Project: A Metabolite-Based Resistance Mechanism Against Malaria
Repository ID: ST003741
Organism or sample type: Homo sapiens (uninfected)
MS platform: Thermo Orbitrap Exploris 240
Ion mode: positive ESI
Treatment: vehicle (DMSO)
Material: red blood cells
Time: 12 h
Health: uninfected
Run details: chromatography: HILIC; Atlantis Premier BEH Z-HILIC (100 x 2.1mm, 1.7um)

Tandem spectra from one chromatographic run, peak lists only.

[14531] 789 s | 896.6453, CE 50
Ion m/z   Abund
===================
590.9264  0.81
890.5285  1.00
892.5421  0.84

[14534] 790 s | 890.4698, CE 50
Ion m/z   Abund
===================
654.3596  1.00
874.4821  0.96

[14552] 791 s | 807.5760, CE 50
Ion m/z   Abund
===================
94.1320   1.00
179.4306  0.88
360.3171  0.83
793.4261  0.88

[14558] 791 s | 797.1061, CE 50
Ion m/z   Abund
===================
402.6619  0.73
416.7792  0.78
426.7655  0.67
449.7481  0.78
503.0132  0.75
527.7964  0.85
580.9073  0.68
581.1934  0.67
618.5924  0.84
631.3887  0.82
636.7176  0.87
654.3587  1.00
685.6767  0.79
772.4300  0.87

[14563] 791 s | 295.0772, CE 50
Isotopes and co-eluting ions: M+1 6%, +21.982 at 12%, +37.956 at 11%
Ion m/z   Abund
===================
54.6613   0.94
56.3365   0.88
57.2939   1.00
59.1200   0.96
214.6032  0.96
218.7436  0.98

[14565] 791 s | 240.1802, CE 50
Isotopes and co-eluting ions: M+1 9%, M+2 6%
Ion m/z   Abund
===================
50.3444   0.45
188.8882  0.45
201.5230  0.40
228.4325  1.00

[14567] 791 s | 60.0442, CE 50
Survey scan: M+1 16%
Ion m/z   Abund
===================
42.0339   0.02
43.0178   0.36
43.2927   0.01
60.0443   1.00

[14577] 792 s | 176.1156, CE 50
Ion m/z   Abund
===================
60.0557   0.66
70.0651   0.88
71.0685   1.00
117.0742  0.28
172.8907  0.14

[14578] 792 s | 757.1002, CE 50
Ion m/z   Abund
===================
757.3610  0.92
846.9776  0.91
1864.5109 1.00
2161.2632 0.83
2260.0371 0.85
2874.5210 0.99
3196.8386 0.89
4099.1045 0.88

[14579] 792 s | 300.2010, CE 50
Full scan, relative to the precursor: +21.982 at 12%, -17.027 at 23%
Ion m/z   Abund
===================
54.2045   0.86
55.2497   0.78
64.7277   0.89
99.1025   0.93
103.6536  0.88
121.9248  0.83
146.3272  0.88
188.0799  1.00
248.5600  0.90

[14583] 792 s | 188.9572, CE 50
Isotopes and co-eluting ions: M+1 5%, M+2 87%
Ion m/z   Abund
===================
57.8251   0.58
77.2604   0.68
105.4427  0.66
106.9045  1.00
139.2678  0.64

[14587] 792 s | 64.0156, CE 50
Ion m/z   Abund
===================
42.1496   0.94
42.6079   1.00
42.8328   0.89

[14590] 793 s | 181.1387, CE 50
Ion m/z   Abund
===================
61.0591   0.35
67.9302   0.12
74.0785   1.00
95.9064   0.12
121.0874  0.18
130.8518  0.12

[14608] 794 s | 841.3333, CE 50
Ion m/z   Abund
===================
592.8302  1.00

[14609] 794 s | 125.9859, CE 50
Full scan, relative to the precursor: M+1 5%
Ion m/z   Abund
===================
84.9599   0.22
101.0336  0.19
108.0444  1.00

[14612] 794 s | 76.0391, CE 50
Ion m/z   Abund
===================
42.2097   1.00
48.0202   0.94
52.1929   0.95
72.2401   0.96

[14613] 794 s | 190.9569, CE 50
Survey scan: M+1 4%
Ion m/z   Abund
===================
46.2299   0.33
46.6197   0.33
47.0172   0.29
69.7322   0.36
108.9045  1.00

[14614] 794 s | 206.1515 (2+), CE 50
Ion m/z   Abund
===================
53.1569   0.28
58.0652   0.44
65.0407   0.28
70.0650   0.29
70.5067   0.26
84.0806   0.42
125.0537  0.27
134.1026  0.32
206.1523  1.00
269.1022  0.30

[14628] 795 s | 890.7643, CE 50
Ion m/z   Abund
===================
484.2975  0.75
654.3574  1.00
813.1331  0.92
814.4379  0.96
875.4704  0.86

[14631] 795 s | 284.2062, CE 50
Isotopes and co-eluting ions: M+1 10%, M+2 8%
Ion m/z   Abund
===================
60.0461   1.00
83.9696   0.84
96.1053   0.90
229.7440  0.93

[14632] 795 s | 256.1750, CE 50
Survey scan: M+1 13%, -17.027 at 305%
Ion m/z   Abund
===================
195.7072  1.00

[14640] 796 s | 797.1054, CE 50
Ion m/z   Abund
===================
457.4766  1.00

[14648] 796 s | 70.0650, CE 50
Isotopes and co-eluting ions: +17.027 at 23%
Ion m/z   Abund
===================
46.7448   0.12
70.0651   1.00

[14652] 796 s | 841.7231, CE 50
Ion m/z   Abund
===================
494.1560  0.79
822.4571  1.00

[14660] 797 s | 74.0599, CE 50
Ion m/z   Abund
===================
46.0651   1.00
74.0602   0.09

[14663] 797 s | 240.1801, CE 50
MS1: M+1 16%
Ion m/z   Abund
===================
57.9386   0.90
67.0553   0.89
94.8647   0.88
95.9796   0.86
117.9402  0.84
146.1322  1.00

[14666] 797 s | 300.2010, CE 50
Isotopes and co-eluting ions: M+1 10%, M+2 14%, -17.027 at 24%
Ion m/z   Abund
===================
50.0562   0.87
67.2860   0.84
71.7254   0.93
95.3116   1.00
136.8054  0.85
142.8915  0.84
206.8174  0.89

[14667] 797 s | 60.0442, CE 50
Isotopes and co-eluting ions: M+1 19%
Ion m/z   Abund
===================
42.0338   0.02
43.0178   0.38
47.6286   0.01
53.5032   0.01
60.0443   1.00

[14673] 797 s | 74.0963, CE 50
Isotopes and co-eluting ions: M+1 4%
Ion m/z   Abund
===================
46.0651   0.10
74.0964   1.00

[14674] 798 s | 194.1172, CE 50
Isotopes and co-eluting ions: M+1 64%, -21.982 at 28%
Ion m/z   Abund
===================
56.9270   0.06
58.0651   0.24
107.0492  0.26
135.0440  1.00
194.1175  0.51

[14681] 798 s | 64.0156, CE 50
Ion m/z   Abund
===================
49.9460   0.99
54.7720   1.00

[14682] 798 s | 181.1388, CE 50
Ion m/z   Abund
===================
53.1936   0.45
61.0590   0.49
74.0785   1.00

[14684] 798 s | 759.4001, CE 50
Ion m/z   Abund
===================
84.0807   0.57
86.0963   0.91
97.0249   0.49
110.0714  1.00
282.7589  0.51
290.2011  0.39

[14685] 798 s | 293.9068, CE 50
Ion m/z   Abund
===================
56.5314   0.47
62.6816   0.54
81.1790   0.54
104.8898  0.53
119.5230  0.59
160.5242  0.56
252.8820  0.74
270.8907  1.00

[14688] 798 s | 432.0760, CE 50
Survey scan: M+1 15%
Ion m/z   Abund
===================
124.1460  0.84
215.0546  0.81
262.0831  1.00
426.6592  0.85

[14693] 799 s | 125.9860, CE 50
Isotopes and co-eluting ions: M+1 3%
Ion m/z   Abund
===================
48.7546   0.15
70.4274   0.17
100.8906  0.18
108.0443  1.00

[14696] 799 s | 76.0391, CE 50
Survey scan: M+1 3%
Ion m/z   Abund
===================
42.7811   1.00
45.0147   0.94
45.8479   0.99
51.2716   0.99

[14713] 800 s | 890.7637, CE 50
Ion m/z   Abund
===================
400.1661  0.90
408.2007  0.54
418.6500  0.60
639.5687  0.57
654.3691  0.85
767.4260  1.00

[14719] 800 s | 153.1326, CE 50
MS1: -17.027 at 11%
Ion m/z   Abund
===================
44.9051   0.05
89.0975   1.00
136.1064  0.16

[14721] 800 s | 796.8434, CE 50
Ion m/z   Abund
===================
478.1752  0.93
481.4655  1.00

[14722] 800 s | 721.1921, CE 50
Ion m/z   Abund
===================
84.0807   0.84
86.0963   0.86
110.0711  1.00
316.9806  0.66
348.1682  0.62
713.6379  0.58

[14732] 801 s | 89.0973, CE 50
Ion m/z   Abund
===================
40.6081   0.03
41.3034   0.04
53.7877   0.04
59.0595   0.12
89.0975   1.00

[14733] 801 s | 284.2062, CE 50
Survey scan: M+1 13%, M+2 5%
Ion m/z   Abund
===================
59.9772   0.50
61.5302   0.52
104.4731  0.46
228.4289  1.00

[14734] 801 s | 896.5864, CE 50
Ion m/z   Abund
===================
908.4939  0.73
2395.7324 1.00

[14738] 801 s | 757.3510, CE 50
Ion m/z   Abund
===================
625.5391  1.00

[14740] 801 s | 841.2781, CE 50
Ion m/z   Abund
===================
563.2841  0.55
654.3502  0.89
767.4364  1.00

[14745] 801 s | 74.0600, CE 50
Ion m/z   Abund
===================
46.0650   1.00
74.0600   0.10

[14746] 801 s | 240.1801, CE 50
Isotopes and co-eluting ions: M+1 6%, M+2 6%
Ion m/z   Abund
===================
52.7578   0.86
99.8750   1.00
152.1417  0.87

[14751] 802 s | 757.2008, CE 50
Ion m/z   Abund
===================
757.4604  1.00
1056.6544 0.80
2249.5911 0.90

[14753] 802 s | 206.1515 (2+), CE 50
Ion m/z   Abund
===================
54.0825   0.41
100.6505  0.45
107.4501  0.38
112.9725  0.43
191.9120  0.45
206.1521  1.00
232.2766  0.41
234.0333  0.44

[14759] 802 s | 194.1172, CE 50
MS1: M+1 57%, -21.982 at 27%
Ion m/z   Abund
===================
58.0650   0.32
107.0492  0.21
135.0439  1.00
194.1172  0.59
